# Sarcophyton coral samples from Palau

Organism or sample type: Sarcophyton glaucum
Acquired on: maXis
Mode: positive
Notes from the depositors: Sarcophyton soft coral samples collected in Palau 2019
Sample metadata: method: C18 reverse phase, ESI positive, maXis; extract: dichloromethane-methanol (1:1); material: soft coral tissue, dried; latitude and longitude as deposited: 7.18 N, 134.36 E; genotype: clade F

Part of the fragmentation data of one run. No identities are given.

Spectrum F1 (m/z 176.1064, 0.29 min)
72.046   4
84.047   11
84.995   37
88.990   100
89.026   10
92.869   9
100.045   4
105.026   8
107.004   15
110.068   5
114.061   19
116.078   28
117.026   60
118.049   4
121.064   6
128.080   40
129.081   8
133.026   36
134.028   5
134.980   7
144.015   4
144.078   7
146.035   22
159.061   7
161.023   45
162.029   11
174.091   51
176.107   60

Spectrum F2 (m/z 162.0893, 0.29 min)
60.915   6
68.996   5
82.033   8
84.995   10
85.997   6
88.009   5
100.044   7
101.028   6
101.947   6
102.061   25
103.008   23
104.016   5
105.027   6
114.063   10
116.019   5
116.078   43
117.028   5
117.080   5
130.057   5
132.024   7
135.052   9
139.975   5
144.058   11
145.018   5
147.043   5
160.074   26
162.089   100

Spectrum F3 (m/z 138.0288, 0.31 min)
65.002   4
77.999   12
79.006   7
92.017   35
93.025   19
94.033   56
95.037   4
96.012   9
110.030   12
125.018   3
136.014   3
138.029   100

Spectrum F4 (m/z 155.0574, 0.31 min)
95.028   22
109.046   100
110.053   56
111.060   7
137.044   11
155.057   47

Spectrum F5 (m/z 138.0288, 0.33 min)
65.001   5
77.999   9
79.006   7
92.016   35
93.024   14
94.032   47
95.037   5
96.012   6
110.030   11
125.021   2
136.012   2
138.029   100

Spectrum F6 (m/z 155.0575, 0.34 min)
68.012   5
95.028   18
109.046   100
110.053   64
111.060   10
137.045   10
155.058   52

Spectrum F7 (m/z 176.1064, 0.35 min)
84.047   7
84.995   39
88.990   54
89.025   8
91.024   10
92.868   9
93.035   11
97.056   6
105.028   7
114.052   6
115.026   13
116.077   19
117.028   13
118.031   8
128.077   13
130.990   5
143.046   8
144.053   40
145.058   100
146.038   6
147.042   6
147.951   10
174.090   35
176.106   33

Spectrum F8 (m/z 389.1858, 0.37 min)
58.027   16
100.044   6
105.039   13
133.073   8
145.075   7
157.076   7
159.060   7
169.079   7
185.110   8
193.079   6
199.059   6
199.092   8
209.073   6
209.113   11
311.189   8
315.153   6
331.136   10
332.145   6
341.164   11
353.160   16
355.179   13
359.177   9
371.176   44
372.178   18
373.187   7
374.257   23
387.168   6
389.186   100

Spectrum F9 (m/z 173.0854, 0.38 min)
80.960   5
90.870   20
91.023   4
92.868   6
98.943   6
98.971   10
103.977   11
108.885   6
115.024   5
116.081   8
121.991   14
128.077   7
128.922   4
129.043   4
131.042   7
131.901   5
143.049   19
144.056   100
145.060   8
149.990   7
157.054   4

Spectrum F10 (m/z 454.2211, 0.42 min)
105.039   7
119.985   8
133.074   9
135.055   7
135.088   6
137.996   100
147.093   16
159.056   12
159.094   8
173.110   10
183.100   7
185.111   7
187.089   12
197.116   6
199.127   9
201.107   15
211.129   14
213.144   10
215.128   13
221.117   9
227.122   7
253.180   14
255.199   9
263.161   8
271.193   21
281.173   24
299.188   47
317.200   11

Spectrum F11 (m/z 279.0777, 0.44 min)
92.017   28
95.028   5
108.014   65
109.018   4
110.031   4
122.043   11
123.051   3
124.059   100
125.062   6
155.987   48
186.013   37
204.025   56
205.027   4
213.095   23
279.078   14

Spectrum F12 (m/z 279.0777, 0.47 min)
92.017   29
95.027   4
108.014   55
109.018   3
110.029   3
122.042   12
123.051   3
124.059   100
125.062   4
155.987   44
163.053   3
186.012   29
204.024   48
205.027   4
213.096   21
279.076   9

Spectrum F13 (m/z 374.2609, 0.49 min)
58.027   28
93.037   8
95.017   4
105.037   6
119.057   6
122.069   4
136.086   4
137.093   11
145.078   6
147.053   4
147.095   5
153.045   4
157.078   4
161.070   4
169.078   7
185.072   4
187.089   6
199.128   4
211.090   7
212.098   5
215.124   5
225.149   4
337.167   20
338.168   7
355.180   36
356.181   13
372.247   18
374.261   100

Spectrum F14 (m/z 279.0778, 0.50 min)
64.999   10
84.926   4
92.017   36
95.030   8
105.039   5
108.014   81
110.031   6
117.038   4
122.043   10
124.058   100
125.060   6
155.988   52
157.982   3
159.094   6
163.053   16
171.057   4
181.082   3
183.102   4
186.014   31
187.012   4
188.009   4
194.917   5
204.024   58
207.096   4
213.096   22
219.034   4
230.938   3
279.078   5

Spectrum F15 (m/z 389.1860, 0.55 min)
119.056   8
121.073   7
143.059   7
145.043   6
155.059   7
165.044   7
173.110   7
183.093   8
187.094   7
197.116   7
202.088   8
216.093   7
309.138   7
315.141   8
329.128   11
330.123   8
337.178   7
353.162   10
355.179   27
357.174   10
359.178   21
361.194   7
369.152   7
371.172   17
372.178   8
373.188   22
387.171   54
389.185   100

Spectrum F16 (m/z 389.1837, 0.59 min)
94.041   6
105.082   6
109.032   6
115.935   6
145.075   7
149.070   7
155.065   7
163.057   6
173.073   6
183.094   14
197.109   7
207.100   7
215.126   7
225.025   6
233.141   6
283.117   10
319.846   10
329.126   12
335.153   6
341.170   8
351.147   6
355.179   11
359.180   11
371.085   6
371.176   19
373.187   14
387.172   42
389.187   100

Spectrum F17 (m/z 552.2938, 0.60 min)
178.065   3
208.078   18
236.075   100
237.079   14
552.294   5

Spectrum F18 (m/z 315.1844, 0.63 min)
91.022   59
93.037   38
105.039   92
107.056   71
109.035   38
117.041   45
119.057   100
131.058   96
133.074   97
143.059   59
145.076   78
147.092   59
149.070   53
156.068   43
157.077   93
159.056   60
159.093   55
161.073   64
169.080   47
171.095   40
175.090   53
181.080   62
183.096   61
195.097   46
197.113   47
209.114   78
211.130   66
251.165   38

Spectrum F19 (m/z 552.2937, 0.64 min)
208.078   20
209.079   3
236.075   100
237.079   16
552.295   5

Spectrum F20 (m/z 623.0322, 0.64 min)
331.944   8
351.950   5
393.964   14
413.973   7
415.966   10
455.982   15
457.976   4
475.990   15
477.985   25
540.004   75
541.008   9
558.015   24
623.032   100

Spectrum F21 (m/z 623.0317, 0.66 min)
125.964   4
269.922   4
289.932   5
331.943   8
351.951   6
393.963   16
413.969   10
415.968   9
455.985   17
457.978   6
475.991   16
477.985   29
540.005   77
541.007   8
558.016   26
559.015   4
623.032   100

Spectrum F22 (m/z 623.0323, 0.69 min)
287.935   4
289.929   5
290.914   4
331.943   8
351.950   6
353.946   4
373.959   4
393.964   14
413.971   9
415.968   10
455.983   10
457.974   4
475.990   12
477.986   29
540.004   76
541.005   10
558.015   24
623.032   100

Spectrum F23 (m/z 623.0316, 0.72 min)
289.931   5
290.914   4
331.945   7
351.953   5
353.947   5
393.965   16
413.969   10
415.966   9
455.982   16
457.983   4
475.989   16
477.985   35
478.984   4
540.004   76
541.006   9
558.013   24
623.031   100

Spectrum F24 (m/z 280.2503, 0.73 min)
67.017   1
69.033   1
79.019   1
81.036   4
83.050   1
91.021   1
93.038   4
95.053   6
99.048   1
105.039   4
107.055   5
109.071   8
113.066   1
119.057   6
121.073   5
123.089   4
133.075   6
135.091   3
137.105   1
147.092   6
148.097   1
149.107   2
161.109   11
162.113   1
175.127   2
177.142   2
217.176   2
280.250   100

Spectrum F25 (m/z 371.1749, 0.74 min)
95.017   3
95.055   3
107.059   3
131.057   3
147.094   3
158.048   3
159.093   3
181.065   4
185.080   3
197.107   4
206.910   3
231.114   2
255.194   3
309.178   2
313.169   2
329.198   3
335.151   3
336.117   2
337.166   14
338.175   3
341.161   5
343.175   4
353.164   44
354.169   10
355.177   42
356.182   6
369.193   8
371.175   100

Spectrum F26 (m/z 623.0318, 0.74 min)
289.931   6
331.943   7
351.951   7
353.944   5
393.963   17
413.970   8
415.967   12
455.982   13
457.978   5
475.990   16
477.986   28
478.982   4
540.004   72
541.005   9
558.016   25
559.015   4
623.031   100

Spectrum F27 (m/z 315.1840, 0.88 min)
93.038   36
105.039   84
107.056   52
119.057   76
131.059   62
133.075   100
143.061   51
145.040   45
145.076   63
147.056   55
147.091   45
149.072   69
155.063   35
157.077   72
159.057   39
159.094   70
169.079   86
171.093   87
173.073   35
175.092   39
177.069   48
183.095   72
185.074   40
187.089   49
197.112   49
199.092   34
209.114   59
213.107   42

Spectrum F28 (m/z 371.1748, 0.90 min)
81.037   5
107.054   4
119.055   11
131.058   4
151.091   4
157.076   7
158.085   4
159.090   5
161.073   6
171.058   6
189.082   4
197.118   4
199.090   6
213.109   5
313.129   72
331.149   5
335.142   5
337.167   17
339.185   10
343.183   4
353.162   51
354.167   8
355.179   70
356.181   9
369.152   5
369.178   6
369.231   4
371.175   100

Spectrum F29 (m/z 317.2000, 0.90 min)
93.037   39
105.039   60
107.055   61
119.056   91
121.073   51
131.058   100
133.074   84
135.053   42
143.059   52
145.075   100
147.055   53
147.092   64
149.071   54
155.061   54
157.077   76
159.057   48
159.093   89
161.072   71
169.078   69
171.095   52
173.109   44
175.089   44
183.096   84
197.112   44
199.129   52
201.108   41
215.125   51
227.126   39

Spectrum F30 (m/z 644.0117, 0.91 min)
236.075   4
295.135   4
313.122   5
314.135   6
325.203   100
326.208   24
327.181   7
327.218   85
328.221   14
329.135   4
329.196   5
339.183   45
340.190   6
341.199   36
342.204   13
343.213   8
355.174   10
355.215   8
357.161   4
357.193   4
373.153   15
375.206   8
391.174   5
519.109   5
622.015   6
644.004   16

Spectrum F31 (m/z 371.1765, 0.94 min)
97.033   6
105.041   8
107.055   7
109.070   9
117.038   6
119.057   16
133.074   7
147.090   17
157.079   15
159.096   14
169.078   8
227.127   8
245.105   6
248.902   7
299.179   6
311.161   9
313.131   43
329.168   7
337.166   21
339.182   29
341.160   10
347.184   6
353.164   25
355.179   100
356.183   7
357.195   15
369.203   14
371.174   83

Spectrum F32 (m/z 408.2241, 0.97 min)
119.057   5
354.232   11
390.212   100
391.215   21
392.210   34
393.213   5
405.219   5
406.220   4
408.225   4

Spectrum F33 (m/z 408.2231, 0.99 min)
119.057   6
136.086   3
354.232   12
390.212   100
391.216   26
392.212   28
393.213   6
405.216   3
406.218   6
408.223   4

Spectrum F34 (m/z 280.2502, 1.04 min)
81.035   7
84.928   5
91.021   5
93.037   5
95.017   5
95.053   16
105.041   6
109.071   15
119.055   8
121.072   7
123.087   6
131.058   5
133.074   9
135.088   8
145.075   8
161.109   13
175.127   7
176.129   4
176.917   4
177.142   7
217.175   6
262.240   21
263.242   6
280.250   100

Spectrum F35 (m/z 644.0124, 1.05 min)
149.074   3
224.946   3
268.067   4
292.148   3
295.099   3
313.129   3
315.147   35
316.149   6
325.203   100
326.204   14
327.218   70
328.223   18
329.126   5
329.231   5
339.151   13
339.180   26
340.186   7
341.199   25
342.203   9
345.161   5
355.182   12
355.216   12
356.222   3
371.183   5
397.186   3
644.010   5

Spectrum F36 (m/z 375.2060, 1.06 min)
105.041   10
123.052   5
133.073   7
135.054   6
145.079   5
149.070   6
163.053   5
171.096   10
173.073   5
177.069   6
185.111   5
187.088   5
187.128   5
197.112   6
198.121   5
199.124   6
213.151   5
297.174   6
315.107   5
315.143   27
337.166   10
339.183   100
340.187   27
355.179   25
357.197   70
358.199   13
373.191   48
375.205   99

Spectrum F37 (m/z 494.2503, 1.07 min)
140.042   9
237.073   8
241.068   11
249.074   10
253.072   11
255.084   10
263.092   18
264.097   8
273.080   8
275.094   16
287.094   11
301.107   8
311.095   9
313.110   8
313.146   9
315.090   8
367.163   20
371.153   8
385.171   18
386.176   9
403.184   15
413.169   27
414.170   8
421.194   10
431.177   25
449.191   100
450.194   30
494.250   31

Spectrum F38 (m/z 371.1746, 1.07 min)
105.039   19
119.058   17
135.052   11
157.081   18
172.099   11
175.005   11
188.900   20
191.086   15
195.100   15
207.098   18
221.099   15
236.949   10
313.147   12
327.179   13
335.931   16
337.162   28
339.183   54
351.118   12
353.159   40
353.948   11
355.179   62
355.943   17
357.194   12
369.160   22
369.200   18
371.175   100

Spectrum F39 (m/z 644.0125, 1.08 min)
191.019   3
266.900   3
289.126   6
291.147   10
293.156   5
295.108   4
295.138   5
309.209   4
315.141   4
325.204   100
326.206   22
327.220   57
328.221   12
329.219   4
331.179   5
339.154   10
339.181   17
340.188   8
341.198   25
345.161   5
355.213   6
356.219   5
357.193   4
375.210   5
387.169   3
404.169   4
509.067   4
644.010   14

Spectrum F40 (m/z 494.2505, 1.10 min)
140.042   17
241.068   14
249.075   21
253.073   13
254.078   13
263.092   34
275.091   22
287.095   24
291.090   17
293.109   13
297.079   22
305.105   13
311.096   15
315.094   17
339.166   18
353.146   13
367.163   32
371.155   13
385.173   43
387.182   12
395.159   15
403.179   21
413.168   36
421.195   13
431.183   29
449.193   100
450.196   56
494.253   44

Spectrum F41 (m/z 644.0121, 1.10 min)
90.942   4
291.149   6
315.152   8
325.204   100
326.204   23
326.898   5
327.218   89
328.225   17
331.142   7
332.150   5
339.183   37
340.189   8
341.169   6
341.198   22
342.200   10
343.208   4
355.175   5
355.221   6
373.192   6
375.211   5
387.175   6
387.202   7
644.010   21

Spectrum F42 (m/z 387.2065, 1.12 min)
128.116   5
137.068   4
145.075   5
155.015   4
175.053   4
219.079   7
225.064   4
267.165   4
321.136   4
325.202   10
327.223   7
329.164   4
337.169   23
338.170   4
341.175   7
343.187   3
353.161   4
355.132   3
355.179   100
356.182   16
357.156   5
357.182   4
359.187   10
369.158   7
370.202   4
371.179   7
385.190   7
387.206   61

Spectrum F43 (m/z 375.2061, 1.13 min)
93.037   8
95.057   8
119.057   14
133.073   12
135.054   8
145.075   9
147.093   8
157.077   8
159.058   6
159.088   11
167.062   6
175.090   9
183.092   6
185.074   6
191.088   6
199.083   6
211.094   7
211.130   7
223.129   10
267.159   8
297.136   7
337.169   21
339.184   15
355.178   41
356.184   18
357.196   14
373.188   100
375.204   44

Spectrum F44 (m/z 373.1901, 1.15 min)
81.035   3
91.022   3
117.040   4
145.077   3
147.091   4
148.096   3
197.114   3
247.914   3
327.146   4
337.166   20
338.173   4
339.180   5
343.176   4
353.165   16
354.163   7
355.177   48
356.178   4
357.188   3
371.175   100
373.189   85

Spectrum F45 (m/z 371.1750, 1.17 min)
79.019   2
81.033   2
95.018   2
107.056   2
123.085   2
131.060   2
135.054   2
155.061   2
159.096   2
161.109   2
163.047   2
171.060   2
199.098   2
199.124   2
231.087   2
255.118   2
291.119   2
327.144   4
327.180   2
337.168   11
351.149   1
353.162   13
354.157   2
355.140   2
355.180   33
356.177   4
369.159   8
371.174   100

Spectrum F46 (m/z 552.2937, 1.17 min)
208.078   6
222.060   3
236.075   47
237.079   7
508.302   2
534.284   5
535.284   2
552.293   100

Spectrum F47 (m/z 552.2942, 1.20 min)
208.078   7
222.060   4
236.076   60
237.079   8
534.283   5
535.288   2
552.294   100

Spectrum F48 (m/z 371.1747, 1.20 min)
109.071   4
119.059   3
131.059   5
143.059   5
155.062   4
157.078   5
161.073   4
197.099   3
205.038   4
205.080   4
209.113   5
245.177   4
271.917   3
275.111   3
301.139   5
311.181   6
325.165   3
327.145   4
337.168   26
339.182   5
351.154   3
353.166   20
355.144   5
355.179   69
356.177   4
369.160   21
371.175   100

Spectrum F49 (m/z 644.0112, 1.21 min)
290.128   4
293.169   5
297.158   5
325.203   100
326.168   5
326.209   19
327.217   75
328.224   12
329.116   5
329.162   5
331.142   4
339.184   27
340.191   8
341.156   6
341.200   23
342.204   8
343.174   10
343.219   6
344.158   4
344.181   4
344.224   6
357.199   5
359.182   5
371.173   6
374.201   8
455.143   4
585.755   4
644.020   9

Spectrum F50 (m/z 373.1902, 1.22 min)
105.040   1
107.055   1
119.059   1
149.069   1
183.095   1
190.073   1
211.094   1
211.131   1
227.124   1
233.111   1
243.924   1
261.107   1
301.131   1
313.133   1
315.143   1
329.163   4
337.167   5
338.178   1
339.184   17
340.182   3
343.178   1
353.162   2
355.181   19
356.179   2
357.194   11
358.198   1
371.178   11
373.190   100

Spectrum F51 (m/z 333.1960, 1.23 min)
95.017   71
105.039   81
107.056   51
119.057   100
121.072   52
131.057   56
133.038   49
133.074   71
135.053   64
143.060   65
145.076   79
147.092   44
157.077   100
159.094   54
161.073   55
171.094   54
173.074   84
173.110   45
175.090   45
183.096   53
185.111   44
187.090   67
199.092   71
201.107   55
215.126   44
229.142   45
257.137   57
315.184   60
